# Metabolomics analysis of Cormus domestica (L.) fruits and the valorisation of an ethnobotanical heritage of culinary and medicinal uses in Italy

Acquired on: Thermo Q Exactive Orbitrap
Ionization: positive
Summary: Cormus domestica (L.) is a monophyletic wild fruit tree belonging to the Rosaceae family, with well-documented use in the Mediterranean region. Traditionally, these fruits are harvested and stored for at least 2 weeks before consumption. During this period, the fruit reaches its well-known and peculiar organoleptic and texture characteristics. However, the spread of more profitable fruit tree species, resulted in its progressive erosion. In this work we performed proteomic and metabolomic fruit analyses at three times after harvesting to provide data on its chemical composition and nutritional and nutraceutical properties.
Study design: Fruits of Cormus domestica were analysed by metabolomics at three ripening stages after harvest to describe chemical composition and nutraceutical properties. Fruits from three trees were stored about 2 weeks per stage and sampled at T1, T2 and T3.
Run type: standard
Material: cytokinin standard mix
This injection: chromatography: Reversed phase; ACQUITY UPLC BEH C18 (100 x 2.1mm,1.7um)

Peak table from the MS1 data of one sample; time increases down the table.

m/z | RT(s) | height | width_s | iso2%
215.1576 | 355 | 3.2e5 | 3 | -
237.1484 | 355 | 5.7e5 | 4 | -
126.9813 | 356 | 2.4e6 | 276 | -
277.1408 | 356 | 1.1e6 | 4 | -
300.2168 | 356 | 4.3e5 | 3 | -
105.0698 | 356 | 3.8e5 | 40 | -
271.1514 | 356 | 2.7e5 | 32 | -
170.1254 | 356 | 5.4e5 | 12 | -
235.1538 | 356 | 4.5e5 | 7 | -
239.1041 | 357 | 3.6e5 | 11 | -
285.1008 | 357 | 2.7e5 | 13 | -
205.0598 | 357 | 8.3e5 | 5 | -
280.2117 | 357 | 3.2e5 | 8 | -
183.0778 | 357 | 1.5e6 | 5 | -
130.9649 | 357 | 6.8e5 | 3 | -
214.1799 | 357 | 6.3e5 | 21 | -
246.2061 | 358 | 1.1e6 | 11 | -
133.1010 | 358 | 8.4e5 | 20 | -
161.0959 | 358 | 1.5e6 | 6 | -
191.1039 | 358 | 1.3e6 | 14 | -
201.0883 | 358 | 6.5e5 | 6 | -
171.9789 | 359 | 1.0e6 | 286 | -
177.0545 | 360 | 4.3e5 | 6 | -
255.0837 | 360 | 3.4e5 | 4 | -
359.7130 | 360 | 5.6e5 | 2 | -
193.1309 | 360 | 5.1e5 | 8 | -
362.1908 | 360 | 3.3e5 | 2 | -
217.0469 | 360 | 3.1e5 | 6 | -
369.1800 | 360 | 3.0e5 | 2 | -
366.7028 | 360 | 3.3e5 | 2 | -
373.6923 | 361 | 3.4e5 | 2 | -
130.9650 | 361 | 6.4e5 | 4 | -
171.1489 | 362 | 2.0e6 | 8 | -
165.0912 | 364 | 2.9e5 | 43 | -
153.1272 | 364 | 8.4e5 | 35 | -
183.0987 | 364 | 3.8e5 | 7 | -
237.1094 | 364 | 1.4e6 | 9 | -
253.1407 | 364 | 1.0e6 | 11 | -
193.1195 | 364 | 3.4e5 | 9 | -
233.1145 | 364 | 2.8e5 | 7 | -
211.1330 | 365 | 4.2e5 | 5 | -
241.1042 | 365 | 2.6e5 | 6 | -
123.0803 | 366 | 1.4e6 | 9 | -
174.1486 | 366 | 4.6e5 | 11 | -
197.1142 | 367 | 9.3e5 | 5 | -
255.1199 | 367 | 3.0e5 | 15 | -
276.1804 | 367 | 4.0e5 | 6 | -
253.1044 | 368 | 8.1e5 | 6 | -
381.7261 | 368 | 3.5e5 | 2 | -
130.9650 | 368 | 6.8e5 | 8 | -
233.0782 | 368 | 3.6e5 | 4 | -
271.1149 | 368 | 3.4e5 | 10 | -
83.0854 | 368 | 6.5e5 | 95 | -
181.0285 | 369 | 1.1e6 | 336 | -
164.1432 | 370 | 3.0e5 | 6 | -
268.1233 | 371 | 3.0e5 | 4 | -
251.1251 | 372 | 2.1e6 | 6 | -
129.0908 | 372 | 1.0e6 | 7 | -
167.1065 | 372 | 2.3e6 | 4 | -
274.2011 | 372 | 4.5e5 | 5 | -
246.1697 | 372 | 3.8e5 | 6 | -
262.1647 | 372 | 3.2e5 | 4 | -
267.1201 | 372 | 2.2e6 | 4 | -
195.1378 | 372 | 1.5e6 | 4 | -
258.2062 | 372 | 1.3e6 | 3 | -
230.1748 | 372 | 1.0e6 | 4 | -
213.1485 | 372 | 8.9e5 | 4 | -
280.2117 | 372 | 1.3e6 | 3 | -
252.1803 | 372 | 1.3e6 | 3 | -
121.1010 | 372 | 8.2e5 | 5 | -
141.9584 | 373 | 1.5e6 | 11 | -
235.1537 | 373 | 1.4e6 | 3 | -
117.0908 | 373 | 1.1e6 | 4 | -
145.0857 | 373 | 9.9e5 | 4 | -
130.9650 | 373 | 6.7e5 | 9 | -
135.0230 | 373 | 3.4e5 | 326 | -
203.1275 | 373 | 9.1e5 | 5 | -
217.1432 | 373 | 1.5e6 | 5 | -
206.1385 | 373 | 6.6e5 | 4 | -
233.0755 | 373 | 2.9e5 | 4 | -
195.0655 | 373 | 2.8e5 | 36 | -
185.1176 | 373 | 2.7e5 | 3 | -
189.1119 | 374 | 5.6e5 | 5 | -
192.0991 | 374 | 4.1e5 | 6 | -
285.1670 | 374 | 4.4e5 | 4 | -
229.1407 | 375 | 1.5e6 | 5 | -
207.1589 | 375 | 6.5e5 | 4 | -
252.2167 | 375 | 3.8e5 | 3 | -
163.0388 | 376 | 6.6e5 | 8 | -
249.1095 | 376 | 4.6e5 | 6 | -
217.0469 | 376 | 4.0e5 | 6 | -
130.1225 | 376 | 3.9e5 | 14 | -
249.1458 | 377 | 4.6e5 | 3 | -
233.1144 | 377 | 4.3e5 | 3 | -
261.1458 | 378 | 2.8e5 | 9 | -
241.1043 | 378 | 1.5e6 | 4 | -
115.0752 | 378 | 1.2e6 | 391 | -
221.1143 | 379 | 2.6e5 | 18 | -
240.1955 | 379 | 7.4e5 | 5 | -
279.0902 | 379 | 3.3e5 | 4 | -
